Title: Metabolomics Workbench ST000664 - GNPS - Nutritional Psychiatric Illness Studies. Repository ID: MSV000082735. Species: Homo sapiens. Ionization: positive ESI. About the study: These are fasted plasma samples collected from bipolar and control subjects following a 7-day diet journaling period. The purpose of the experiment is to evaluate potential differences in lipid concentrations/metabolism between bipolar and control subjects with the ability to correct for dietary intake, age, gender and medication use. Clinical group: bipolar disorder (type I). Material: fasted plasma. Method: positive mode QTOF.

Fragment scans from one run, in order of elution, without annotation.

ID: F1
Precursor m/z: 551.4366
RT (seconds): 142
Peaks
551.4318|0.51
534.2890|1.00
491.2276|0.11
453.1933|0.17
413.1918|0.08
357.3101|0.05
357.2874|0.07
356.2930|0.13
355.2785|0.05
313.2058|0.15
297.1281|0.05
295.1966|0.71
238.1669|0.17
237.1615|0.14
234.9805|0.05
184.0754|0.11
133.0668|0.08
120.0876|0.13
119.0870|0.28

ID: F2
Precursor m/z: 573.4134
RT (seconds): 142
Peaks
573.4116|0.59
513.2970|0.07
513.2251|0.10
513.1287|0.10
511.2144|0.11
471.1949|0.29
453.1824|1.00
446.0340|0.04
317.1854|0.05
256.9592|0.13
195.0355|0.29
116.9699|0.04

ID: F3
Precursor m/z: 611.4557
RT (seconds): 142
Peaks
611.4504|0.51
594.4743|0.09
576.4552|0.12
569.4455|0.10
558.4725|0.05
551.4362|0.65
551.3911|0.05
551.2320|0.04
524.3907|0.06
524.3693|0.39
506.3644|0.05
491.2223|0.16
490.2191|0.09
453.1974|0.08
417.1587|0.17
355.2199|0.05
313.2140|0.12
313.1993|0.09
295.1934|1.00
250.9953|0.06
195.0398|0.10
184.0737|0.04

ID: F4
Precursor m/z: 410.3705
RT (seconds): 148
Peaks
410.3731|0.24
393.3358|0.08
393.3131|0.07
393.2267|0.33
375.2009|0.05
328.2387|0.04
328.2234|0.05
293.0012|0.05
279.1610|0.10
261.1627|0.05
167.0350|0.05
149.0231|1.00
115.0746|0.09
113.1337|0.09
71.0872|0.05
69.0735|0.05
59.0634|0.12
57.0720|0.07

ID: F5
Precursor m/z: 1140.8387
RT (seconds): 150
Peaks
1140.8285|0.50
858.4543|0.05
547.3547|0.04
546.3536|1.00
487.2789|0.07

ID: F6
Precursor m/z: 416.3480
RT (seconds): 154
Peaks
416.3476|1.00
399.2769|0.13
399.2456|0.24
399.1988|0.05
353.3366|0.05
303.0894|0.07
302.1477|0.05
195.0602|0.07
59.0635|0.73

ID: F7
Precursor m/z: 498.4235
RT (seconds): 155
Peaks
498.4285|1.00
496.8627|0.03
481.4076|0.19
463.1169|0.02
445.3575|0.02
438.2919|0.05
438.2593|0.04
399.2544|0.03
390.9619|0.03
378.0783|0.02
372.9752|0.11
321.2160|0.03
285.1791|0.25
284.1795|0.26
283.1729|0.17
179.1167|0.03
178.1149|0.04
177.1104|0.04
135.0887|0.02
134.0894|0.04
133.0841|0.08
89.0605|0.05

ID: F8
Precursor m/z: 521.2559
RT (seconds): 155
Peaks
521.2538|0.73
503.3888|0.06
403.2187|0.11
383.3219|0.05
327.2253|0.38
321.2063|0.05
239.0006|1.00
217.0194|0.37

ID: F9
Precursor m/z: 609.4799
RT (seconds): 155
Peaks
609.4742|0.13
551.3826|0.05
415.2107|0.13
327.2261|1.00

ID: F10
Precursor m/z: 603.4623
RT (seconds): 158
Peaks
603.4677|0.78
543.2357|0.07
483.1903|0.05
413.1850|0.07
339.2198|0.15
321.2105|1.00

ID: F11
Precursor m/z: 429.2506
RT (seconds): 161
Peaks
429.2561|0.85
411.3505|0.09
387.2471|0.05
383.3549|0.07
383.3228|0.08
371.0596|0.06
369.2357|0.16
313.2029|0.23
309.2113|0.25
295.2251|0.05
295.1931|1.00
131.0033|0.05

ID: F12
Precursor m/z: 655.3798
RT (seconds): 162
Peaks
638.3062|1.00
637.3046|0.06
582.2444|0.42
581.2422|0.13
526.1835|0.14
525.1801|0.06

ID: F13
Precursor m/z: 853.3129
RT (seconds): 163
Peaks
853.3134|1.00
659.2811|0.68
217.0178|0.29

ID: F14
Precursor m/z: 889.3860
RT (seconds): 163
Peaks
889.3886|0.27
695.3576|0.27
253.0891|1.00
195.0342|0.31
59.0629|0.08

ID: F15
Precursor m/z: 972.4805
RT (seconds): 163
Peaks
972.4786|0.13
654.3323|0.27
637.3056|1.00
581.2428|0.17

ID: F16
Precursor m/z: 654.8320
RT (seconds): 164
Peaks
638.3093|0.83
637.3048|1.00
582.2471|0.33
581.2432|0.65
526.1827|0.08
525.1808|0.21
469.1168|0.04
393.0879|0.08
337.0247|0.08

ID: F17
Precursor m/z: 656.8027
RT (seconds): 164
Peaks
656.8019|0.05
640.3132|0.11
639.3101|1.00
638.3089|0.06
637.2977|0.30
584.2515|0.05
583.2452|0.41
582.2461|0.13
581.2404|0.10
527.1863|0.09
526.1783|0.05

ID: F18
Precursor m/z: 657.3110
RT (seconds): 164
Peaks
640.3129|1.00
639.3102|0.06
638.3121|0.08
637.3076|0.08
584.2505|0.35
583.2481|0.10
581.2442|0.05
528.1860|0.06
527.1850|0.04

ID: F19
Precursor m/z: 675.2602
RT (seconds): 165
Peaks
675.2596|1.00
658.4575|0.03
640.4212|0.01
602.3715|0.05
584.3715|0.02
584.2409|0.01
546.3124|0.12
545.3131|0.04
528.3182|0.02
528.2966|0.06
527.2993|0.03
490.2527|0.05
489.2368|0.03
472.2329|0.03
471.2426|0.02
434.1853|0.02
416.1829|0.03
415.1828|0.02
324.1906|0.04
323.1861|0.05
268.1306|0.02
267.1248|0.05

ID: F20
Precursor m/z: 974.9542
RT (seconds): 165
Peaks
974.9609|0.34
659.2870|0.76
654.3257|0.13
639.3133|0.06
638.3091|0.10
637.3054|1.00
581.2411|0.18

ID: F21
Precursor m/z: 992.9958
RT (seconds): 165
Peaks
695.3589|0.69
662.2950|0.21
661.3196|0.12
661.2868|0.17
660.2897|0.05
660.2611|0.05
659.2798|0.08
654.3261|0.15
637.3054|1.00
581.2473|0.16
581.2247|0.05
525.1916|0.09

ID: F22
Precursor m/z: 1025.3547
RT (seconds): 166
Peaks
1025.3623|0.07
821.4247|0.16
695.3608|0.21
695.3356|0.19
637.3172|0.05
389.0651|1.00
371.0532|0.59
329.0012|0.05
195.0366|0.44
116.9679|0.08

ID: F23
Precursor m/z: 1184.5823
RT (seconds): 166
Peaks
1184.5902|0.33
854.3231|0.12
853.2809|0.09
637.2933|0.11
548.2946|0.12
531.2737|1.00
397.1971|0.05

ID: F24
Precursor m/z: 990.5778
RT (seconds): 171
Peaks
660.2894|1.00
659.2927|0.65
354.2733|0.06

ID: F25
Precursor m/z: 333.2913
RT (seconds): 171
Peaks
315.2901|0.96
315.2689|1.00
273.1958|0.50
241.2621|0.27
159.1142|0.22
151.1059|0.16
150.0659|0.32
139.1281|0.10
139.1209|0.31
126.1398|0.05
110.1069|0.18
72.0936|0.18
57.0767|0.10
57.0708|0.08

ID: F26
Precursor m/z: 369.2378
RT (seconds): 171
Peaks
369.2392|1.00
352.2372|0.05
313.1999|0.11
295.1964|0.32
295.1669|0.03
119.0822|0.05
59.0636|0.03

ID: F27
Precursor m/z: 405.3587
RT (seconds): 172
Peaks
388.3314|0.22
371.0580|0.28
370.3121|0.21
345.0039|0.14
322.9826|0.13
319.2769|0.20
313.2101|0.32
313.2026|0.19
295.1942|1.00
241.0217|0.34
195.0376|0.95
151.1050|0.18
126.1081|0.04
116.9665|0.20
59.0618|0.74

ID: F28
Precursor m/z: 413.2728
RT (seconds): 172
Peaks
413.2719|0.64
354.2749|0.06
353.2586|0.12
353.0774|0.07
353.0594|0.09
353.0244|0.07
311.0229|0.16
293.9997|0.08
293.0063|1.00
279.2181|0.08
250.9918|0.14
233.9826|0.06
232.9827|0.74
217.0123|0.04
195.0408|0.05
175.0458|0.26
148.8898|0.13

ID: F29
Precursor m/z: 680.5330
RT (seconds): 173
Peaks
663.4529|1.00
607.3900|0.35
551.3301|0.24
515.3970|0.05
495.2654|0.21
439.2018|0.06
350.2548|0.04
349.3155|0.07
333.2905|0.06
332.2883|0.13
331.2899|0.12
314.2757|0.05
313.2680|0.05

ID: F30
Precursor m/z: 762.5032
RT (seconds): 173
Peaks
762.5042|1.00
702.5173|0.04
700.5452|0.08
700.5134|0.23
699.4969|0.10
626.4764|0.06
625.4698|0.04
568.3876|0.04
432.2969|0.04
432.2271|0.96
369.2245|0.07
313.2045|0.06
295.1924|0.24
184.0765|0.05

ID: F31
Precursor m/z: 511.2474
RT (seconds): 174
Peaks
451.2319|1.00
451.0068|0.04
450.9903|0.06
408.9832|0.05
390.9730|0.35
377.1988|0.29
213.0067|0.07
184.0709|0.08
105.1109|0.07
104.1071|0.25

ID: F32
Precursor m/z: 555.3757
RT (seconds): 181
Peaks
555.3804|0.70
538.1463|0.14
520.1408|0.06
451.2299|0.05
421.1860|0.05
390.9749|0.10
372.1010|1.00
371.1030|0.42
356.0715|0.73
355.0716|0.36
297.0896|0.07
282.0490|0.22
281.0538|0.20
268.0073|0.08
267.9945|0.08
267.0040|0.15
224.0627|0.17
223.0648|0.26
208.0324|0.07
207.0318|0.14
73.0489|0.04
59.0633|0.10

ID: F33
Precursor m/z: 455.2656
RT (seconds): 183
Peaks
455.2695|0.56
395.2480|0.29
339.2198|0.11
335.2281|0.10
321.2104|1.00

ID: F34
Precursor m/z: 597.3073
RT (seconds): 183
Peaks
597.3070|1.00
580.5020|0.05
579.4866|0.02
562.5270|0.02
562.4902|0.12
561.4736|0.03
544.4729|0.02
537.3105|0.03
537.2742|0.03
537.2247|0.04
537.2046|0.02
535.2845|0.02
535.2029|0.03
477.2413|0.03
463.2124|0.03
403.2167|0.02
317.2629|0.02
299.2561|0.02
281.2426|0.03
259.0694|0.01
195.0435|0.01
59.0634|0.16

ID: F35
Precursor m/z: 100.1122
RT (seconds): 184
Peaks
100.1146|0.57
83.0879|0.79
55.0572|1.00

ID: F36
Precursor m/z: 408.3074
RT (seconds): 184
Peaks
408.3085|0.69
406.2903|0.20
362.3062|0.17
266.1725|0.34
250.1781|1.00
249.1711|0.04
248.1585|0.05
221.1755|0.67
220.1675|0.05
206.1509|0.08
192.1379|0.04
178.1230|0.08
164.1052|0.05
150.0887|0.07
149.0240|0.04
94.0281|0.05
81.0194|0.12

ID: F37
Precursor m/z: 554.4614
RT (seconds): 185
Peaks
554.4626|0.09
537.4322|0.06
537.1496|0.07
429.0906|0.04
371.1021|1.00
355.0695|0.72
341.0160|0.04
297.0854|0.05
281.0504|0.25
267.0006|0.17
223.0640|0.25
207.0324|0.11

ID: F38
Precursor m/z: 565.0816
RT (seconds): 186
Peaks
565.0851|0.08
371.0526|1.00
329.0070|0.10
195.0356|0.23

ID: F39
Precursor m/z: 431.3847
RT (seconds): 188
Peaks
431.3803|0.37
395.2559|0.11
321.2050|0.14
244.1904|0.11
237.0828|1.00
228.1938|0.06
195.0359|0.77
152.9866|0.05
134.9781|0.04
116.9675|0.25

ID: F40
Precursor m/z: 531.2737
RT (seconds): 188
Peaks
531.2729|1.00
411.1826|0.06
397.2015|0.11
307.1196|0.04
277.0996|0.02
263.1402|0.03
263.1253|0.07
235.1504|0.04
133.0646|0.09
119.0851|0.58

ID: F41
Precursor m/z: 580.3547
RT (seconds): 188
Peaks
580.3525|0.16
195.0360|1.00
116.9677|0.10

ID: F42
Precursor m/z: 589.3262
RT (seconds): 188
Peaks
589.3244|1.00
515.2454|0.03
427.0230|0.02
395.0702|0.15
377.0579|0.02
232.9831|0.01
201.0418|0.07
195.0367|0.02
59.0629|0.35

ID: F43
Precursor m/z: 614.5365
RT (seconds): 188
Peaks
614.5411|0.11
597.5065|0.71
579.5458|0.06
579.4984|1.00
561.4896|0.75
554.2337|0.21
543.4720|0.18
525.4688|0.06
437.3872|0.07
420.2864|0.11
419.3621|0.09
415.2487|0.34
317.2689|0.66
299.2699|0.12
299.2536|0.35
281.2455|0.95
280.2274|0.07
263.2358|0.36
245.2275|0.11
193.1622|0.08
171.1011|0.07
133.0851|0.15

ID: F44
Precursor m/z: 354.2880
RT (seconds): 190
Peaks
319.2525|0.09
294.0142|0.33
233.9891|0.22
232.9799|0.37
195.0348|0.10
175.1302|0.29
163.1297|0.65
148.8877|0.06
103.0752|1.00
99.0393|0.10
59.0560|0.19
59.0513|0.28

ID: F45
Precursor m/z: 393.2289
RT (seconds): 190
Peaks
376.2553|0.44
376.2334|0.22
310.9839|0.13
239.2395|0.12
235.2083|0.06
195.0394|0.37
151.0299|0.23
150.0259|0.16
149.0246|1.00
116.9706|0.20
73.0334|0.06
59.0660|0.09
59.0611|0.06

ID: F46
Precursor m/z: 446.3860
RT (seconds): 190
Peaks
446.3874|1.00
405.3060|0.06
299.2560|0.08
281.2406|0.19
165.0888|0.12
60.0708|0.04
60.0635|0.08
59.0633|0.49

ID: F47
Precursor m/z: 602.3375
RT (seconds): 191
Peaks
602.3351|0.35
567.4344|0.07
542.2275|0.20
408.3014|1.00
406.2982|0.43
362.3036|0.05
362.2891|0.22
266.1723|0.39
250.1784|0.39
221.1734|0.37
220.1659|0.08
217.0192|0.32
217.0110|0.17
184.0832|0.35
104.1118|0.17

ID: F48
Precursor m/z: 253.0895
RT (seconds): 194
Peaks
253.0901|0.08
195.0362|1.00
134.9788|0.07
116.9683|0.71
59.0631|0.40

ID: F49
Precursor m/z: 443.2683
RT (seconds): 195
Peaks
443.2669|0.53
383.2459|0.28
341.2371|0.15
327.2223|0.09
323.2232|1.00
309.2094|0.54

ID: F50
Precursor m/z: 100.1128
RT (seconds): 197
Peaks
100.1149|0.57
83.0872|0.69
55.0575|1.00
53.0409|0.05

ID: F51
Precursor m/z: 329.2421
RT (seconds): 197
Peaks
329.2411|1.00
312.3337|0.01
312.3037|0.06
234.0458|0.01
195.0339|0.01
109.1027|0.01
98.9841|0.01
59.0657|0.01

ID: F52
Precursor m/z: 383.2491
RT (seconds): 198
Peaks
383.2544|0.36
341.2391|0.15
323.2267|1.00
309.2110|0.04

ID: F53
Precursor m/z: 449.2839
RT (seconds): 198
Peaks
449.2835|0.29
389.2636|0.29
367.2838|1.00
315.2372|0.06
195.0346|0.04
104.9947|0.09

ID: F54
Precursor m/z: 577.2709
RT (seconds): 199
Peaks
577.2656|0.12
559.4572|0.07
517.2548|1.00
503.2325|0.04
419.3935|0.05
293.0051|0.04
232.9858|0.18

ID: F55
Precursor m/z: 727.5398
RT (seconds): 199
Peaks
727.5428|0.06
667.5165|1.00
607.4966|0.11
443.2676|0.22
383.2458|0.09
323.2267|0.10
309.2099|0.17

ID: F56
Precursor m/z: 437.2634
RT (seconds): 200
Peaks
437.2626|1.00
274.9809|0.11
256.9666|0.52
243.1587|0.07
195.0403|0.12
100.1110|0.09
59.0622|0.86

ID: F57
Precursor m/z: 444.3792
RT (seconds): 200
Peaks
444.3795|1.00
324.2297|0.09
310.2140|0.04
59.0629|0.93

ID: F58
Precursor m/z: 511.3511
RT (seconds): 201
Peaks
511.3532|1.00
390.9662|0.35
389.2645|0.07
374.7639|0.03
368.2879|0.11
317.1784|0.02
317.1608|0.02
217.0148|0.08
195.0454|0.13
185.0804|0.05
59.0645|0.23

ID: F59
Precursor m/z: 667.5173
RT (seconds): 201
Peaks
667.5202|1.00
626.0921|0.02
607.5157|0.09
607.4932|0.33
581.2706|0.08
563.2454|0.12
473.3546|0.05
383.2483|0.13
341.2392|0.11
327.2170|0.04
323.2252|0.56
309.2290|0.04
309.2112|0.22
195.0365|0.06

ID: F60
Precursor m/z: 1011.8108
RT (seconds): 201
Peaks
1011.8163|0.71
817.5907|0.09
727.5358|0.16
667.5189|1.00
309.2073|0.07

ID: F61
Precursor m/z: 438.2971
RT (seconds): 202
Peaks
438.2956|0.14
421.2688|1.00
239.1504|0.05
169.0260|0.76
113.0003|0.13

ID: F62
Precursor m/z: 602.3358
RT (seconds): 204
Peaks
602.3399|0.78
542.2305|0.12
482.2291|0.10
481.2085|0.09
415.2066|0.06
408.3067|1.00
362.3036|0.18
362.2899|0.06
266.1702|0.18
250.1767|0.54
249.1707|0.06
222.1875|0.06
221.1758|0.46
217.0178|0.91
81.0213|0.05

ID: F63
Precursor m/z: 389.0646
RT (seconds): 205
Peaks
389.0660|0.07
371.0546|0.16
195.0363|1.00
116.9688|0.28
